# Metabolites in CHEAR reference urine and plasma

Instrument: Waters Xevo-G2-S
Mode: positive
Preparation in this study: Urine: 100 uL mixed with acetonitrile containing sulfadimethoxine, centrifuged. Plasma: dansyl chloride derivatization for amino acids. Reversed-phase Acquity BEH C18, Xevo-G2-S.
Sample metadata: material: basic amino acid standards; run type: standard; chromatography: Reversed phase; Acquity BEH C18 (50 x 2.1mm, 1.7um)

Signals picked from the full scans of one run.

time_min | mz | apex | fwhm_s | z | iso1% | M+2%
6.29 | 118.069 | 7.6e2 | 11 | - | - | -
6.29 | 236.056 | 5.5e2 | 9 | - | - | -
6.29 | 103.956 | 5.5e2 | 21 | - | - | -
6.29 | 553.042 | 4.3e2 | 6 | - | - | -
6.30 | 154.990 | 4.7e2 | 7 | - | - | -
6.32 | 167.079 | 5.4e2 | 5 | - | - | -
6.34 | 238.045 | 9.3e2 | 10 | - | - | -
6.34 | 558.302 | 9.3e2 | 15 | - | - | -
6.34 | 138.985 | 7.0e2 | 9 | - | - | -
6.34 | 579.249 | 6.2e2 | 6 | - | - | -
6.34 | 135.991 | 6.0e2 | 16 | - | - | -
6.34 | 186.094 | 5.4e2 | 5 | - | - | -
6.36 | 197.106 | 7.9e2 | 19 | - | - | -
6.36 | 99.510 | 6.2e2 | 7 | - | - | -
6.36 | 172.949 | 5.3e2 | 4 | - | - | -
6.36 | 269.990 | 4.1e2 | 4 | - | - | -
6.38 | 1111.600 | 1.4e3 | 7 | - | - | -
6.38 | 721.137 | 1.3e3 | 7 | - | - | -
6.38 | 186.981 | 1.2e3 | 19 | - | - | -
6.38 | 132.532 | 1.0e3 | 11 | - | - | -
6.38 | 512.005 | 8.7e2 | 17 | - | - | -
6.38 | 510.017 | 8.5e2 | 14 | - | - | -
6.38 | 143.978 | 8.2e2 | 36 | - | - | -
6.38 | 141.951 | 8.1e2 | 13 | - | - | -
6.38 | 252.019 | 7.3e2 | 8 | - | - | -
6.38 | 172.962 | 6.7e2 | 8 | - | - | -
6.38 | 312.007 | 6.1e2 | 11 | - | - | -
6.38 | 184.964 | 5.6e2 | 7 | - | - | -
6.38 | 174.087 | 4.6e2 | 10 | - | - | -
6.39 | 195.528 | 1.5e3 | 11 | - | - | -
6.39 | 578.265 | 1.5e3 | 11 | - | - | -
6.39 | 509.991 | 1.2e3 | 16 | - | - | -
6.39 | 279.075 | 1.2e3 | 12 | - | - | -
6.39 | 295.109 | 1.1e3 | 6 | - | - | -
6.39 | 557.219 | 9.0e2 | 13 | - | - | -
6.41 | 528.006 | 1.2e3 | 21 | - | - | -
6.41 | 159.966 | 9.3e2 | 7 | - | - | -
6.41 | 297.618 | 5.7e2 | 10 | - | - | -
6.43 | 281.137 | 9.8e2 | 7 | - | - | -
6.43 | 158.095 | 7.8e2 | 11 | - | - | -
6.43 | 1112.481 | 7.7e2 | 34 | - | - | -
6.44 | 170.084 | 1.5e3 | 5 | - | - | -
6.44 | 126.047 | 1.2e3 | 6 | - | - | -
6.44 | 271.050 | 1.1e3 | 10 | - | - | -
6.44 | 138.990 | 8.4e2 | 8 | - | - | -
6.44 | 139.053 | 7.0e2 | 21 | - | - | -
6.44 | 143.984 | 6.5e2 | 8 | - | - | -
6.44 | 102.018 | 5.9e2 | 7 | - | - | -
6.44 | 144.080 | 5.7e2 | 21 | - | - | -
6.46 | 461.239 | 9.4e2 | 7 | - | - | -
6.46 | 217.109 | 8.8e2 | 7 | - | - | -
6.46 | 170.072 | 7.8e2 | 8 | - | - | -
6.46 | 118.066 | 7.2e2 | 7 | - | - | -
6.46 | 499.093 | 7.1e2 | 5 | - | - | -
6.46 | 158.004 | 6.1e2 | 9 | - | - | -
6.46 | 174.092 | 4.1e2 | 9 | - | - | -
6.48 | 141.957 | 1.4e3 | 4 | - | - | -
6.48 | 266.945 | 1.2e3 | 9 | - | - | -
6.48 | 439.193 | 1.1e3 | 7 | - | - | -
6.48 | 102.536 | 1.1e3 | 26 | - | - | -
6.48 | 137.970 | 6.9e2 | 13 | - | - | -
6.50 | 499.162 | 1.6e3 | 8 | - | - | -
6.50 | 555.075 | 1.2e3 | 16 | - | - | -
6.50 | 133.064 | 1.0e3 | 9 | - | - | -
6.52 | 633.169 | 1.5e3 | 4 | - | - | -
6.52 | 557.235 | 1.3e3 | 11 | - | - | -
6.52 | 578.277 | 9.7e2 | 13 | - | - | -
6.52 | 132.536 | 7.2e2 | 10 | - | - | -
6.52 | 143.959 | 6.0e2 | 24 | - | - | -
6.52 | 173.078 | 5.1e2 | 11 | - | - | -
6.52 | 280.083 | 4.5e2 | 10 | - | - | -
6.53 | 254.058 | 1.4e3 | 12 | - | - | -
6.53 | 172.956 | 1.2e3 | 22 | - | - | -
6.53 | 107.063 | 6.1e2 | 11 | - | - | -
6.53 | 188.106 | 5.1e2 | 9 | - | - | -
6.55 | 131.537 | 1.6e3 | 10 | - | - | -
6.55 | 130.066 | 1.5e3 | 5 | - | - | -
6.55 | 236.071 | 1.3e3 | 14 | - | - | -
6.55 | 238.051 | 1.2e3 | 6 | - | - | -
6.55 | 252.031 | 1.2e3 | 17 | - | - | -
6.55 | 390.038 | 1.1e3 | 8 | - | - | -
6.55 | 128.053 | 1.1e3 | 7 | - | - | -
6.55 | 127.053 | 9.2e2 | 6 | - | - | -
6.55 | 145.067 | 7.3e2 | 5 | - | - | -
6.55 | 372.076 | 7.1e2 | 7 | - | - | -
6.55 | 558.306 | 6.9e2 | 8 | - | - | -
6.55 | 111.003 | 6.4e2 | 7 | - | - | -
6.55 | 157.998 | 6.4e2 | 5 | - | - | -
6.55 | 111.042 | 6.3e2 | 17 | - | - | -
6.55 | 90.506 | 5.3e2 | 4 | - | - | -
6.57 | 81.521 | 1.1e3 | 21 | - | - | -
6.57 | 111.522 | 1.1e3 | 33 | - | - | -
6.57 | 391.168 | 1.1e3 | 7 | - | - | -
6.57 | 272.006 | 1.0e3 | 7 | - | - | -
6.57 | 140.995 | 8.8e2 | 6 | - | - | -
6.57 | 558.244 | 8.7e2 | 7 | - | - | -
6.57 | 102.021 | 8.1e2 | 10 | - | - | -
6.57 | 159.969 | 7.6e2 | 9 | - | - | -
6.57 | 112.519 | 5.9e2 | 19 | - | - | -
6.57 | 100.511 | 5.8e2 | 37 | - | - | -
6.57 | 140.961 | 5.8e2 | 11 | - | - | -
6.57 | 251.058 | 5.4e2 | 11 | - | - | -
6.58 | 99.513 | 1.4e3 | 27 | - | - | -
6.58 | 141.951 | 6.6e2 | 5 | - | - | -
6.58 | 284.900 | 6.4e2 | 15 | - | - | -
6.58 | 238.059 | 5.1e2 | 9 | - | - | -
6.60 | 578.263 | 1.6e3 | 9 | - | - | -
6.60 | 103.957 | 8.8e2 | 7 | - | - | -
6.60 | 123.049 | 7.9e2 | 7 | - | - | -
6.60 | 156.969 | 4.9e2 | 5 | - | - | -
6.60 | 196.517 | 4.2e2 | 14 | - | - | -
6.60 | 142.993 | 3.9e2 | 19 | - | - | -
6.62 | 557.054 | 1.6e3 | 7 | - | - | -
6.62 | 171.150 | 1.2e3 | 32 | - | - | -
6.62 | 372.055 | 9.7e2 | 13 | - | - | -
6.62 | 332.029 | 9.2e2 | 19 | - | - | -
6.62 | 259.032 | 7.1e2 | 12 | - | - | -
6.62 | 159.964 | 6.0e2 | 11 | - | - | -
6.64 | 266.935 | 1.5e3 | 22 | - | - | -
6.64 | 436.024 | 1.2e3 | 9 | - | - | -
6.64 | 280.102 | 1.1e3 | 7 | - | - | -
6.64 | 258.891 | 9.2e2 | 7 | - | - | -
6.64 | 1113.535 | 8.2e2 | 6 | - | - | -
6.64 | 557.031 | 7.5e2 | 13 | - | - | -
6.64 | 286.005 | 7.5e2 | 12 | - | - | -
6.64 | 243.925 | 6.3e2 | 11 | - | - | -
6.64 | 113.964 | 6.1e2 | 14 | - | - | -
6.66 | 302.305 | 1.5e3 | 5 | - | - | -
6.66 | 293.117 | 1.3e3 | 4 | - | - | -
6.66 | 175.030 | 1.1e3 | 11 | - | - | -
6.66 | 290.026 | 9.8e2 | 11 | - | - | -
6.66 | 555.031 | 9.5e2 | 8 | - | - | -
6.66 | 184.019 | 8.5e2 | 8 | - | - | -
6.66 | 140.984 | 6.9e2 | 11 | - | - | -
6.66 | 173.112 | 6.5e2 | 9 | - | - | -
6.66 | 585.246 | 4.8e2 | 12 | - | - | -
6.66 | 143.966 | 4.7e2 | 7 | - | - | -
6.67 | 621.157 | 9.0e2 | 5 | - | - | -
6.67 | 155.076 | 8.4e2 | 8 | - | - | -
6.67 | 266.950 | 6.9e2 | 7 | - | - | -
6.67 | 287.030 | 6.4e2 | 8 | - | - | -
6.67 | 184.009 | 6.1e2 | 9 | - | - | -
6.67 | 436.007 | 5.5e2 | 7 | - | - | -
6.67 | 297.032 | 5.3e2 | 17 | - | - | -
6.67 | 511.991 | 5.0e2 | 19 | - | - | -
6.67 | 107.061 | 4.6e2 | 18 | - | - | -
6.67 | 556.063 | 4.5e2 | 12 | - | - | -
6.67 | 178.109 | 4.3e2 | 8 | - | - | -
6.67 | 437.033 | 4.1e2 | 7 | - | - | -
6.67 | 156.990 | 3.6e2 | 7 | - | - | -
6.69 | 300.102 | 1.6e3 | 8 | - | - | -
6.69 | 586.206 | 1.6e3 | 6 | - | - | -
6.69 | 315.114 | 1.5e3 | 5 | - | - | -
6.69 | 307.107 | 1.2e3 | 8 | - | - | -
6.69 | 236.939 | 1.2e3 | 18 | - | - | -
6.69 | 140.997 | 1.1e3 | 6 | - | - | -
6.69 | 501.108 | 1.0e3 | 33 | - | - | -
6.69 | 137.962 | 7.1e2 | 28 | - | - | -
6.69 | 158.006 | 6.5e2 | 19 | - | - | -
6.69 | 194.104 | 5.6e2 | 7 | - | - | -
6.69 | 1133.527 | 5.3e2 | 8 | - | - | -
6.69 | 146.989 | 5.2e2 | 8 | - | - | -
6.69 | 349.183 | 3.0e2 | 8 | - | - | -
6.71 | 109.521 | 5.7e2 | 13 | - | - | -
6.71 | 286.920 | 5.5e2 | 11 | - | - | -
6.71 | 510.019 | 3.8e2 | 5 | - | - | -
6.71 | 123.081 | 3.2e2 | 8 | - | - | -
6.72 | 558.269 | 1.6e3 | 6 | - | - | -
6.72 | 237.031 | 1.5e3 | 5 | - | - | -
6.72 | 90.526 | 1.1e3 | 17 | - | - | -
6.72 | 556.162 | 9.4e2 | 8 | - | - | -
6.72 | 392.043 | 9.3e2 | 13 | - | - | -
6.72 | 99.509 | 9.1e2 | 7 | - | - | -
6.72 | 258.880 | 7.2e2 | 9 | - | - | -
6.72 | 413.094 | 7.1e2 | 21 | - | - | -
6.72 | 197.103 | 6.7e2 | 10 | - | - | -
6.72 | 97.993 | 6.5e2 | 18 | - | - | -
6.72 | 350.971 | 5.4e2 | 12 | - | - | -
6.72 | 1113.530 | 4.8e2 | 12 | - | - | -
6.72 | 144.997 | 3.9e2 | 10 | - | - | -
6.72 | 184.953 | 3.7e2 | 7 | - | - | -
6.74 | 286.886 | 7.9e2 | 10 | - | - | -
6.74 | 275.052 | 7.9e2 | 17 | - | - | -
6.74 | 217.109 | 7.0e2 | 10 | - | - | -
6.74 | 297.615 | 5.9e2 | 11 | - | - | -
6.74 | 132.525 | 5.5e2 | 23 | - | - | -
6.74 | 228.195 | 4.6e2 | 8 | - | - | -
6.74 | 173.075 | 4.5e2 | 10 | - | - | -
6.74 | 393.202 | 3.4e2 | 11 | - | - | -
6.76 | 243.135 | 1.3e3 | 5 | - | - | -
6.76 | 269.980 | 9.2e2 | 9 | - | - | -
6.76 | 557.207 | 5.1e2 | 5 | - | - | -
6.76 | 252.004 | 4.6e2 | 9 | - | - | -
6.76 | 245.141 | 3.5e2 | 12 | - | - | -
6.78 | 350.987 | 1.2e3 | 12 | - | - | -
6.78 | 173.114 | 8.1e2 | 10 | - | - | -
6.78 | 288.018 | 6.4e2 | 7 | - | - | -
6.78 | 403.138 | 5.1e2 | 6 | - | - | -
6.78 | 186.528 | 3.7e2 | 7 | - | - | -
6.80 | 390.038 | 1.5e3 | 6 | - | - | -
6.80 | 196.521 | 9.2e2 | 7 | - | - | -
6.80 | 258.895 | 7.6e2 | 5 | - | - | -
6.80 | 108.068 | 7.2e2 | 9 | - | - | -
6.80 | 236.039 | 5.7e2 | 23 | - | - | -
6.80 | 146.061 | 4.9e2 | 23 | - | - | -
6.80 | 122.530 | 4.4e2 | 9 | - | - | -
6.81 | 186.981 | 1.5e3 | 9 | - | - | -
6.81 | 102.532 | 6.2e2 | 19 | - | - | -
6.81 | 191.035 | 5.1e2 | 9 | - | - | -
6.81 | 100.509 | 5.0e2 | 11 | - | - | -
6.81 | 245.128 | 3.2e2 | 6 | - | - | -
6.83 | 350.995 | 1.4e3 | 11 | - | - | -
6.83 | 186.538 | 1.1e3 | 24 | - | - | -
6.83 | 111.002 | 7.9e2 | 15 | - | - | -
6.83 | 172.954 | 7.8e2 | 6 | - | - | -
6.83 | 135.994 | 5.3e2 | 7 | - | - | -
6.83 | 181.986 | 5.0e2 | 4 | - | - | -
6.85 | 178.128 | 1.5e3 | 8 | - | - | -
6.85 | 111.525 | 9.2e2 | 5 | - | - | -
6.85 | 184.039 | 8.9e2 | 8 | - | - | -
6.85 | 259.028 | 6.8e2 | 10 | - | - | -
6.85 | 90.521 | 6.1e2 | 7 | - | - | -
6.85 | 140.960 | 5.5e2 | 7 | - | - | -
6.85 | 97.990 | 4.1e2 | 7 | - | - | -
6.86 | 175.032 | 1.2e3 | 17 | - | - | -
6.86 | 195.533 | 8.2e2 | 10 | - | - | -
6.86 | 282.913 | 4.3e2 | 7 | - | - | -
6.86 | 84.960 | 3.6e2 | 9 | - | - | -
6.88 | 195.520 | 1.6e3 | 4 | - | - | -
6.88 | 252.025 | 1.2e3 | 7 | - | - | -
6.88 | 186.967 | 1.0e3 | 7 | - | - | -
6.88 | 171.155 | 7.4e2 | 6 | - | - | -
6.90 | 178.113 | 9.6e2 | 5 | - | - | -
6.92 | 203.036 | 1.5e3 | 11 | - | - | -
6.92 | 255.946 | 1.4e3 | 8 | - | - | -
6.92 | 492.027 | 1.2e3 | 10 | - | - | -
6.92 | 238.039 | 1.0e3 | 9 | - | - | -
6.94 | 501.108 | 1.6e3 | 12 | - | - | -
6.94 | 264.904 | 1.4e3 | 6 | - | - | -
6.94 | 99.013 | 1.3e3 | 5 | - | - | -
6.94 | 290.020 | 1.1e3 | 14 | - | - | -
6.95 | 271.818 | 1.6e3 | 11 | - | - | -
6.95 | 186.090 | 1.4e3 | 5 | - | - | -
6.95 | 143.072 | 1.2e3 | 4 | - | - | -
6.95 | 203.047 | 1.2e3 | 8 | - | - | -
6.95 | 74.016 | 1.0e3 | 13 | - | - | -
6.97 | 280.088 | 1.1e3 | 7 | - | - | -
6.97 | 114.046 | 8.9e2 | 5 | - | - | -
6.97 | 102.048 | 8.3e2 | 4 | - | - | -
6.97 | 280.107 | 5.6e2 | 15 | - | - | -
6.97 | 494.034 | 5.5e2 | 7 | - | - | -
6.99 | 271.841 | 1.4e3 | 11 | - | - | -
6.99 | 1113.545 | 9.8e2 | 6 | - | - | -
6.99 | 190.988 | 9.5e2 | 6 | - | - | -
6.99 | 155.033 | 7.4e2 | 14 | - | - | -
7.00 | 272.880 | 7.5e2 | 7 | - | - | -
7.02 | 578.243 | 1.4e3 | 14 | - | - | -
7.02 | 164.028 | 1.3e3 | 7 | - | - | -
7.02 | 140.997 | 1.2e3 | 24 | - | - | -
7.04 | 236.071 | 1.4e3 | 13 | - | - | -
7.04 | 144.000 | 1.3e3 | 9 | - | - | -
7.04 | 170.084 | 1.1e3 | 6 | - | - | -
7.04 | 269.752 | 9.0e2 | 8 | - | - | -
7.06 | 256.932 | 9.5e2 | 6 | - | - | -
7.06 | 141.962 | 7.9e2 | 8 | - | - | -
7.06 | 143.077 | 5.7e2 | 9 | - | - | -
7.06 | 396.301 | 5.5e2 | 6 | - | - | -
7.08 | 253.085 | 1.7e3 | 7 | - | - | -
7.08 | 237.058 | 1.4e3 | 9 | - | - | -
7.09 | 271.902 | 1.6e3 | 7 | - | - | -
7.09 | 146.061 | 5.9e2 | 10 | - | - | -
7.11 | 270.113 | 1.3e3 | 5 | - | - | -
7.11 | 90.527 | 7.5e2 | 17 | - | - | -
7.11 | 118.061 | 6.7e2 | 15 | - | - | -
7.11 | 271.774 | 3.3e2 | 7 | - | - | -
7.13 | 270.937 | 1.2e3 | 6 | - | - | -
7.13 | 335.118 | 8.1e2 | 8 | - | - | -
7.13 | 271.856 | 7.7e2 | 11 | - | - | -
7.13 | 254.908 | 7.3e2 | 7 | - | - | -
7.13 | 476.031 | 7.0e2 | 9 | - | - | -
7.13 | 194.104 | 5.3e2 | 4 | - | - | -
7.13 | 332.023 | 4.2e2 | 9 | - | - | -
7.14 | 141.958 | 1.3e3 | 28 | - | - | -
7.14 | 158.969 | 9.9e2 | 14 | - | - | -
7.14 | 397.204 | 9.8e2 | 7 | - | - | -
7.14 | 271.884 | 9.0e2 | 11 | - | - | -
7.14 | 254.063 | 8.7e2 | 8 | - | - | -
7.14 | 110.023 | 8.0e2 | 11 | - | - | -
7.16 | 539.055 | 1.6e3 | 5 | - | - | -
7.16 | 286.901 | 1.3e3 | 6 | - | - | -
7.16 | 182.987 | 1.2e3 | 5 | - | - | -
7.16 | 523.086 | 8.4e2 | 6 | - | - | -
7.16 | 140.984 | 6.0e2 | 17 | - | - | -
7.16 | 178.951 | 5.7e2 | 10 | - | - | -
7.16 | 252.025 | 4.9e2 | 9 | - | - | -
7.16 | 184.963 | 3.4e2 | 7 | - | - | -
7.18 | 110.020 | 1.3e3 | 16 | - | - | -
7.18 | 275.047 | 8.9e2 | 16 | - | - | -
7.18 | 140.999 | 8.8e2 | 6 | - | - | -
7.18 | 142.063 | 7.0e2 | 9 | - | - | -
7.18 | 274.273 | 6.2e2 | 9 | - | - | -
7.18 | 111.515 | 5.9e2 | 4 | - | - | -
7.18 | 105.957 | 4.9e2 | 11 | - | - | -
7.20 | 458.410 | 1.4e3 | 10 | - | - | -
7.20 | 296.026 | 1.2e3 | 5 | - | - | -
7.20 | 390.048 | 9.2e2 | 8 | - | - | -
7.20 | 142.987 | 8.0e2 | 16 | - | - | -
7.20 | 337.105 | 6.4e2 | 9 | - | - | -
7.20 | 297.235 | 6.3e2 | 11 | - | - | -
7.20 | 238.049 | 5.3e2 | 9 | - | - | -
7.22 | 341.261 | 1.7e3 | 5 | - | - | -
7.22 | 385.289 | 1.2e3 | 6 | - | - | -
7.22 | 102.534 | 8.6e2 | 10 | - | - | -
7.22 | 419.372 | 7.7e2 | 10 | - | - | -
7.22 | 458.428 | 7.6e2 | 13 | - | - | -
7.22 | 372.068 | 6.7e2 | 18 | - | - | -
7.22 | 539.024 | 5.6e2 | 11 | - | - | -
7.22 | 165.991 | 5.3e2 | 4 | - | - | -
7.22 | 258.886 | 4.8e2 | 7 | - | - | -
7.22 | 557.176 | 4.6e2 | 7 | - | - | -
7.22 | 304.298 | 3.4e2 | 5 | - | - | -
7.23 | 327.261 | 1.6e3 | 4 | - | - | -
7.23 | 143.982 | 1.2e3 | 10 | - | - | -
7.23 | 270.960 | 8.6e2 | 9 | - | - | -
7.23 | 164.018 | 5.6e2 | 7 | - | - | -
7.23 | 121.964 | 5.5e2 | 16 | - | - | -
7.23 | 579.282 | 5.3e2 | 9 | - | - | -
7.23 | 182.959 | 4.2e2 | 10 | - | - | -
7.23 | 187.092 | 4.1e2 | 7 | - | - | -
7.23 | 188.106 | 4.1e2 | 9 | - | - | -
7.25 | 280.102 | 1.6e3 | 15 | - | - | -
7.25 | 312.269 | 1.3e3 | 5 | - | - | -
7.25 | 102.537 | 9.3e2 | 8 | - | - | -
7.25 | 172.953 | 5.8e2 | 10 | - | - | -
7.25 | 146.057 | 4.4e2 | 6 | - | - | -
7.27 | 578.255 | 1.6e3 | 16 | - | - | -
7.27 | 139.966 | 1.2e3 | 8 | - | - | -
7.27 | 272.991 | 8.3e2 | 18 | - | - | -
7.27 | 100.512 | 7.2e2 | 7 | - | - | -
7.27 | 256.901 | 3.8e2 | 8 | - | - | -
7.28 | 245.138 | 1.5e3 | 9 | - | - | -
7.28 | 141.962 | 9.9e2 | 9 | - | - | -
7.28 | 1111.483 | 8.4e2 | 6 | 1 | 77 | -
7.28 | 97.993 | 6.9e2 | 31 | - | - | -
7.30 | 254.972 | 1.7e3 | 7 | - | - | -
7.30 | 182.987 | 1.5e3 | 5 | - | - | -
7.30 | 99.514 | 1.4e3 | 12 | - | - | -
7.30 | 537.074 | 9.0e2 | 11 | - | - | -
7.30 | 250.178 | 8.3e2 | 9 | - | - | -
7.30 | 174.945 | 7.5e2 | 7 | - | - | -
7.30 | 813.666 | 5.2e2 | 11 | - | - | -
7.32 | 310.310 | 1.3e3 | 4 | - | - | -
7.32 | 166.998 | 8.4e2 | 6 | - | - | -
7.32 | 123.049 | 8.3e2 | 15 | - | - | -
7.32 | 184.007 | 6.8e2 | 11 | - | - | -
7.32 | 274.280 | 6.7e2 | 8 | - | - | -
7.32 | 228.193 | 6.5e2 | 5 | - | - | -
7.32 | 145.983 | 5.6e2 | 11 | - | - | -
7.32 | 111.041 | 5.6e2 | 19 | - | - | -
7.32 | 199.180 | 5.5e2 | 9 | - | - | -
7.34 | 370.298 | 1.4e3 | 5 | - | - | -
7.34 | 174.088 | 1.1e3 | 20 | - | - | -
7.34 | 211.124 | 1.0e3 | 16 | - | - | -
7.34 | 578.232 | 7.9e2 | 18 | - | - | -
7.34 | 476.025 | 7.7e2 | 6 | - | - | -
7.34 | 171.093 | 6.6e2 | 8 | - | - | -
7.34 | 444.300 | 5.9e2 | 19 | - | - | -
7.34 | 159.966 | 5.7e2 | 15 | - | - | -
7.34 | 332.339 | 4.7e2 | 7 | - | - | -
7.36 | 236.071 | 1.1e3 | 6 | - | - | -
7.36 | 225.922 | 1.0e3 | 8 | - | - | -
7.36 | 173.078 | 9.3e2 | 24 | - | - | -
7.36 | 172.958 | 7.9e2 | 9 | - | - | -
7.36 | 118.069 | 6.4e2 | 16 | - | - | -
7.36 | 102.012 | 4.9e2 | 6 | - | - | -
7.36 | 296.048 | 4.6e2 | 12 | - | - | -
7.37 | 296.029 | 1.3e3 | 6 | - | - | -
7.37 | 141.057 | 8.6e2 | 8 | - | - | -
7.37 | 158.095 | 8.0e2 | 23 | - | - | -
7.37 | 186.538 | 4.7e2 | 20 | - | - | -
7.39 | 476.003 | 9.3e2 | 12 | - | - | -
7.39 | 142.983 | 8.5e2 | 12 | - | - | -
7.39 | 440.112 | 6.3e2 | 7 | - | - | -
7.41 | 111.522 | 1.7e3 | 26 | - | - | -
7.41 | 513.440 | 1.7e3 | 4 | - | - | -
7.41 | 438.124 | 9.8e2 | 7 | - | - | -
7.41 | 195.122 | 7.4e2 | 15 | - | - | -
7.41 | 90.524 | 7.0e2 | 11 | - | - | -
7.41 | 149.081 | 6.9e2 | 16 | - | - | -
7.41 | 243.922 | 6.2e2 | 19 | - | - | -
7.41 | 102.019 | 6.2e2 | 8 | - | - | -
7.41 | 132.033 | 5.7e2 | 13 | - | - | -
7.41 | 622.180 | 4.1e2 | 9 | - | - | -
7.42 | 1113.543 | 1.5e3 | 9 | - | - | -
7.42 | 132.533 | 1.5e3 | 26 | - | - | -
7.42 | 122.541 | 1.4e3 | 7 | - | - | -
7.42 | 176.959 | 1.3e3 | 7 | - | - | -
7.42 | 356.838 | 9.0e2 | 22 | - | - | -
7.42 | 112.519 | 9.0e2 | 17 | - | - | -
7.42 | 110.998 | 7.9e2 | 22 | - | - | -
